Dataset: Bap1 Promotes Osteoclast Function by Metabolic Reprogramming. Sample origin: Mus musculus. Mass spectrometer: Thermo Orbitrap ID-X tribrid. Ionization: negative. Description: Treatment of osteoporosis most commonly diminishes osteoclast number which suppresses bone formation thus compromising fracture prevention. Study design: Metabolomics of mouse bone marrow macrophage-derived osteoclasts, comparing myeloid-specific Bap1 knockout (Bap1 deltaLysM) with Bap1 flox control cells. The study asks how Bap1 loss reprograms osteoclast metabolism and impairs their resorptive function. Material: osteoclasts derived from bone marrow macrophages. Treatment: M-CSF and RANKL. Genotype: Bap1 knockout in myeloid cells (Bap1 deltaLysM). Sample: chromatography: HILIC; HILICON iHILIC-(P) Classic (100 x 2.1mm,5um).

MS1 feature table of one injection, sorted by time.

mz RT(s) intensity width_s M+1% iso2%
114.936 869 3.1e3 19 - -
132.030 869 1.3e3 111 - -
91.040 871 1.5e4 6 - -
156.944 871 6.9e3 21 - -
78.959 873 3.1e3 22 - -
158.046 873 1.4e3 82 - -
151.061 875 2.7e3 25 - -
101.024 877 2.0e4 21 - -
144.975 877 2.0e4 37 - -
68.996 877 1.6e3 25 - -
126.905 879 1.1e4 39 - -
148.061 879 2.1e3 14 - -
196.939 881 3.7e4 37 - -
147.030 881 2.3e3 14 - -
150.067 881 1.5e3 27 - -
116.928 883 1.2e4 39 - -
144.975 885 1.9e4 14 - -
82.041 885 1.2e4 33 - -
80.965 885 8.5e3 105 - -
111.020 887 9.4e3 18 - -
93.019 887 4.3e3 39 - -
91.023 887 3.3e3 6 - -
174.962 887 2.5e3 14 - -
155.002 889 1.3e4 27 - -
115.051 889 1.2e4 70 - -
98.026 889 1.3e3 47 - -
112.052 891 1.9e4 35 - -
96.977 893 4.6e3 12 - -
118.992 893 1.4e3 78 - -
91.030 895 1.2e4 59 - -
111.020 895 9.5e3 70 - -
116.035 897 1.4e4 8 - -
135.045 897 1.2e4 33 - -
123.902 897 1.2e4 64 - -
114.936 897 3.7e3 25 - -
276.947 897 1.4e3 23 - -
141.020 899 2.2e3 60 - -
124.040 901 9.4e3 185 - -
147.030 901 2.7e3 18 - -
78.959 901 2.1e3 18 - -
116.035 903 1.2e4 12 - -
126.031 905 3.9e3 197 - -
131.036 905 1.7e3 92 - -
91.040 906 1.7e4 12 - -
135.045 906 1.2e4 29 - -
86.025 906 7.1e3 157 - -
157.087 906 3.9e3 202 - -
156.950 906 1.9e3 31 - -
82.041 908 1.1e4 25 - -
124.040 908 9.4e3 8 - -
173.496 910 4.3e3 23 - -
154.960 910 4.3e3 107 - -
114.936 910 3.6e3 35 - -
151.061 910 2.9e3 37 - -
130.041 910 2.5e3 215 - -
89.024 912 4.4e4 41 - -
101.024 912 2.3e4 10 - -
112.052 912 2.1e4 19 - -
116.035 912 1.3e4 21 - -
115.051 912 1.3e4 15 - -
78.959 912 2.9e3 17 - -
147.030 912 2.2e3 12 - -
83.025 914 4.3e4 68 - -
75.009 914 2.9e4 13 - -
88.004 914 8.3e3 31 - -
156.950 914 1.5e3 29 - -
196.939 920 3.7e4 35 - -
94.993 920 3.0e4 66 - -
90.971 920 6.1e3 192 - -
83.025 922 4.2e4 12 - -
91.040 922 1.5e4 17 - -
126.905 922 1.0e4 39 - -
174.952 922 2.0e3 54 - -
133.052 922 2.0e3 48 - -
166.062 922 1.4e3 31 - -
132.030 924 1.4e3 17 - -
516.826 924 1.3e3 35 - -
75.009 926 2.9e4 12 - -
121.041 926 1.8e4 25 - -
97.041 926 1.0e4 70 - -
172.063 926 2.0e3 21 - -
113.036 928 9.7e3 150 - -
93.019 928 4.0e3 8 - -
151.061 928 3.3e3 13 - -
112.052 930 2.1e4 12 - -
438.848 930 1.4e3 52 - -
75.009 933 2.7e4 17 - -
135.045 933 1.2e4 8 - -
109.041 933 9.5e3 202 - -
112.052 935 1.8e4 10 - -
91.040 935 1.6e4 33 - -
155.002 935 1.3e4 35 - -
82.041 935 1.1e4 25 - -
91.024 939 1.4e3 27 - -
101.024 941 2.2e4 29 - -
93.009 943 3.2e4 25 - -
99.020 943 2.0e4 15 - -
114.936 945 4.2e3 23 - -
128.035 947 3.0e4 21 - -
196.939 947 3.0e4 14 - -
94.993 947 2.9e4 15 - -
112.052 947 1.8e4 15 - -
96.970 947 1.5e4 8 - -
96.977 947 4.7e3 60 - -
123.902 949 1.1e4 10 - -
167.058 949 1.3e3 91 - -
121.041 951 1.7e4 23 - -
